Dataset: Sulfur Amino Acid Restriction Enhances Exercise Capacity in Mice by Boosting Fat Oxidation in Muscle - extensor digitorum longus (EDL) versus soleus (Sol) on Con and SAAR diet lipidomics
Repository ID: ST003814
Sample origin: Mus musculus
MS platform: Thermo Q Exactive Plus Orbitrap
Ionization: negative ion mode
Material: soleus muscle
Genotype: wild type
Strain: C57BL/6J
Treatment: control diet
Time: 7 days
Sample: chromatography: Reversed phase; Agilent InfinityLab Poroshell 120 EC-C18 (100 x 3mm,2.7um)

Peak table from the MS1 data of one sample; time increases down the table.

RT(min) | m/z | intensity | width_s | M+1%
10.23 | 499.364 | 4.9e4 | 11 | -
10.23 | 553.281 | 4.4e4 | 38 | -
10.23 | 421.369 | 3.1e4 | 17 | -
10.23 | 267.197 | 2.7e4 | 27 | -
10.23 | 285.126 | 2.6e4 | 29 | -
10.23 | 283.155 | 2.6e4 | 47 | -
10.23 | 285.171 | 2.3e4 | 52 | -
10.25 | 264.160 | 2.9e4 | 23 | -
10.25 | 286.000 | 2.5e4 | 16 | -
10.25 | 753.576 | 2.5e4 | 11 | -
10.25 | 896.565 | 2.4e4 | 7 | -
10.25 | 423.222 | 2.3e4 | 27 | -
10.28 | 315.833 | 2.7e4 | 34 | -
10.28 | 511.436 | 2.4e4 | 6 | -
10.28 | 395.353 | 2.0e4 | 10 | -
10.30 | 299.866 | 4.2e4 | 36 | -
10.30 | 417.212 | 3.9e4 | 21 | -
10.30 | 741.620 | 3.4e4 | 9 | -
10.30 | 459.361 | 2.8e4 | 7 | -
10.30 | 245.895 | 2.2e4 | 38 | -
10.30 | 281.139 | 2.1e4 | 16 | -
10.30 | 503.229 | 2.0e4 | 16 | -
10.30 | 253.108 | 1.9e4 | 17 | -
10.30 | 339.145 | 1.8e4 | 11 | -
10.30 | 551.032 | 1.7e4 | 13 | -
10.30 | 251.165 | 1.7e4 | 7 | -
10.33 | 453.395 | 9.4e4 | 11 | 35
10.33 | 323.221 | 6.8e4 | 10 | -
10.33 | 776.581 | 5.1e4 | 10 | 62
10.33 | 749.562 | 4.6e4 | 10 | 59
10.33 | 270.252 | 2.6e4 | 38 | -
10.33 | 705.961 | 2.5e4 | 33 | -
10.33 | 292.061 | 2.5e4 | 45 | -
10.33 | 403.197 | 2.4e4 | 23 | -
10.33 | 215.165 | 2.3e4 | 31 | -
10.33 | 681.979 | 1.6e4 | 7 | -
10.35 | 713.583 | 1.2e5 | 10 | 49
10.35 | 386.328 | 6.1e4 | 9 | -
10.35 | 362.982 | 2.8e4 | 40 | -
10.35 | 455.166 | 1.7e4 | 11 | -
10.35 | 289.129 | 1.6e4 | 19 | -
10.35 | 773.608 | 1.4e4 | 10 | -
10.37 | 733.567 | 1.6e5 | 11 | 54
10.37 | 493.426 | 5.1e4 | 16 | 32
10.37 | 491.317 | 4.5e4 | 23 | -
10.37 | 269.176 | 2.1e4 | 34 | -
10.37 | 271.155 | 1.8e4 | 11 | -
10.37 | 756.652 | 1.7e4 | 7 | -
10.40 | 489.344 | 6.6e4 | 17 | -
10.40 | 655.443 | 4.2e4 | 10 | -
10.40 | 858.572 | 3.2e4 | 9 | -
10.40 | 401.303 | 2.8e4 | 20 | -
10.40 | 956.588 | 2.7e4 | 23 | -
10.40 | 223.020 | 2.5e4 | 102 | -
10.40 | 367.322 | 2.2e4 | 26 | -
10.40 | 701.334 | 2.1e4 | 36 | -
10.40 | 892.607 | 1.7e4 | 9 | -
10.42 | 397.332 | 4.6e4 | 10 | -
10.42 | 283.243 | 4.2e4 | 7 | -
10.42 | 423.112 | 2.8e4 | 119 | -
10.42 | 341.966 | 2.7e4 | 60 | -
10.42 | 267.124 | 2.6e4 | 13 | -
10.42 | 301.145 | 2.6e4 | 38 | -
10.42 | 225.150 | 2.3e4 | 23 | -
10.42 | 761.391 | 2.3e4 | 38 | -
10.42 | 215.010 | 2.2e4 | 43 | -
10.42 | 501.205 | 2.1e4 | 14 | -
10.42 | 439.416 | 2.0e4 | 9 | -
10.44 | 409.236 | 8.8e4 | 10 | 26
10.44 | 551.338 | 6.8e4 | 16 | 36
10.44 | 490.072 | 5.9e4 | 9 | -
10.44 | 488.075 | 5.6e4 | 10 | -
10.44 | 220.845 | 3.6e4 | 36 | -
10.44 | 749.597 | 3.3e4 | 13 | -
10.44 | 720.590 | 3.1e4 | 37 | -
10.44 | 202.903 | 2.9e4 | 34 | -
10.44 | 554.313 | 2.0e4 | 9 | -
10.44 | 221.082 | 1.7e4 | 14 | -
10.44 | 229.970 | 1.7e4 | 6 | -
10.44 | 264.853 | 1.6e4 | 16 | -
10.47 | 440.075 | 4.7e4 | 9 | -
10.47 | 777.622 | 4.5e4 | 11 | -
10.47 | 979.845 | 4.3e4 | 9 | 67
10.47 | 443.242 | 3.6e4 | 13 | -
10.47 | 461.348 | 3.1e4 | 9 | -
10.47 | 349.158 | 2.6e4 | 7 | -
10.47 | 431.228 | 2.1e4 | 26 | -
10.47 | 704.963 | 2.0e4 | 29 | -
10.47 | 337.193 | 2.0e4 | 7 | -
10.47 | 219.892 | 1.9e4 | 14 | -
10.47 | 863.066 | 1.9e4 | 17 | -
10.47 | 203.905 | 1.8e4 | 19 | -
10.47 | 209.082 | 1.8e4 | 17 | -
10.49 | 433.332 | 1.3e5 | 10 | 35
10.49 | 341.270 | 1.2e5 | 21 | 23
10.49 | 773.641 | 9.1e4 | 19 | 57
10.49 | 854.519 | 4.2e4 | 33 | -
10.49 | 442.071 | 3.8e4 | 9 | -
10.49 | 308.259 | 2.5e4 | 7 | -
10.49 | 459.327 | 2.3e4 | 19 | -
10.49 | 358.946 | 1.7e4 | 17 | -
10.49 | 383.168 | 1.6e4 | 16 | -
10.52 | 253.827 | 5.1e4 | 40 | -
10.52 | 387.098 | 4.3e4 | 6 | -
10.52 | 706.958 | 2.7e4 | 41 | -
10.52 | 217.850 | 2.5e4 | 47 | -
10.52 | 482.068 | 2.4e4 | 9 | -
10.52 | 212.911 | 2.3e4 | 40 | -
10.52 | 519.296 | 2.3e4 | 36 | -
10.52 | 343.140 | 2.0e4 | 21 | -
10.52 | 413.155 | 1.7e4 | 21 | -
10.52 | 221.118 | 1.6e4 | 28 | -
10.52 | 221.889 | 1.5e4 | 11 | -
10.54 | 313.079 | 1.8e5 | 10 | -
10.54 | 242.176 | 1.8e5 | 13 | -
10.54 | 239.060 | 1.4e5 | 10 | -
10.54 | 297.047 | 9.1e4 | 10 | -
10.54 | 339.233 | 5.2e4 | 13 | -
10.54 | 224.028 | 4.9e4 | 10 | -
10.54 | 689.966 | 4.3e4 | 78 | -
10.54 | 403.264 | 4.3e4 | 21 | -
10.54 | 295.264 | 4.1e4 | 14 | -
10.54 | 225.025 | 3.7e4 | 10 | -
10.54 | 314.078 | 3.6e4 | 7 | -
10.54 | 791.176 | 3.4e4 | 6 | -
10.54 | 388.156 | 2.8e4 | 37 | -
10.54 | 250.054 | 2.3e4 | 36 | -
10.54 | 373.045 | 2.2e4 | 16 | -
10.54 | 299.114 | 2.0e4 | 16 | -
10.54 | 837.627 | 1.9e4 | 11 | -
10.54 | 650.949 | 1.8e4 | 13 | -
10.54 | 655.944 | 1.6e4 | 7 | -
10.54 | 237.150 | 1.6e4 | 19 | -
10.56 | 729.179 | 5.5e4 | 10 | 75
10.56 | 790.176 | 4.0e4 | 9 | -
10.56 | 688.966 | 3.6e4 | 50 | -
10.56 | 467.411 | 3.6e4 | 10 | -
10.56 | 818.589 | 2.2e4 | 14 | -
10.56 | 206.906 | 1.9e4 | 20 | -
10.56 | 842.476 | 1.6e4 | 13 | -
10.59 | 767.688 | 1.7e5 | 11 | 53
10.59 | 770.663 | 1.4e5 | 11 | 54
10.59 | 437.400 | 6.9e4 | 11 | 29
10.59 | 315.233 | 6.0e4 | 24 | -
10.59 | 427.234 | 5.7e4 | 11 | -
10.59 | 297.869 | 4.7e4 | 39 | -
10.59 | 861.504 | 3.4e4 | 11 | -
10.59 | 349.242 | 2.3e4 | 28 | -
10.59 | 260.816 | 2.0e4 | 33 | -
10.59 | 239.165 | 1.5e4 | 20 | -
10.61 | 669.459 | 9.1e4 | 10 | 49
10.61 | 395.244 | 7.9e4 | 16 | -
10.61 | 415.322 | 5.9e4 | 10 | -
10.61 | 469.029 | 5.4e4 | 52 | -
10.61 | 618.449 | 2.1e4 | 11 | -
10.61 | 265.947 | 1.9e4 | 26 | -
10.64 | 220.147 | 4.2e4 | 34 | -
10.64 | 750.306 | 4.0e4 | 16 | -
10.64 | 791.451 | 3.8e4 | 9 | -
10.64 | 867.651 | 3.7e4 | 14 | 74
10.64 | 758.943 | 3.5e4 | 11 | -
10.64 | 755.475 | 3.5e4 | 7 | -
10.64 | 490.302 | 2.9e4 | 38 | -
10.64 | 581.479 | 2.4e4 | 26 | -
10.64 | 327.218 | 2.2e4 | 14 | -
10.64 | 379.083 | 1.9e4 | 19 | -
10.64 | 353.270 | 1.7e4 | 6 | -
10.66 | 766.613 | 1.1e5 | 16 | 23
10.66 | 268.236 | 7.8e4 | 17 | -
10.66 | 449.254 | 5.8e4 | 10 | -
10.66 | 834.530 | 3.1e4 | 38 | -
10.66 | 748.616 | 2.6e4 | 16 | -
10.66 | 415.197 | 2.0e4 | 20 | -
10.66 | 287.150 | 1.9e4 | 37 | -
10.66 | 229.970 | 1.6e4 | 7 | -
10.68 | 261.813 | 3.5e4 | 36 | -
10.68 | 692.960 | 3.0e4 | 34 | -
10.68 | 734.310 | 2.5e4 | 21 | -
10.68 | 327.190 | 2.1e4 | 11 | -
10.68 | 271.082 | 1.6e4 | 11 | -
10.68 | 209.118 | 1.5e4 | 9 | -
10.71 | 655.123 | 5.9e4 | 10 | 52
10.71 | 727.639 | 2.9e4 | 13 | -
10.71 | 675.990 | 2.5e4 | 41 | -
10.71 | 301.166 | 1.9e4 | 39 | -
10.71 | 631.246 | 1.8e4 | 6 | -
10.71 | 753.281 | 1.6e4 | 11 | -
10.71 | 323.189 | 1.6e4 | 11 | -
10.71 | 347.151 | 1.6e4 | 10 | -
10.71 | 262.856 | 1.5e4 | 10 | -
10.73 | 699.191 | 5.0e4 | 10 | 35
10.73 | 468.068 | 4.1e4 | 10 | -
10.73 | 758.974 | 3.7e4 | 11 | -
10.73 | 760.312 | 3.3e4 | 23 | -
10.73 | 477.359 | 2.6e4 | 10 | -
10.73 | 285.271 | 2.4e4 | 36 | -
10.73 | 443.228 | 1.9e4 | 9 | -
10.73 | 597.400 | 1.7e4 | 20 | -
10.73 | 221.118 | 1.4e4 | 9 | -
10.75 | 464.075 | 1.0e5 | 14 | 31
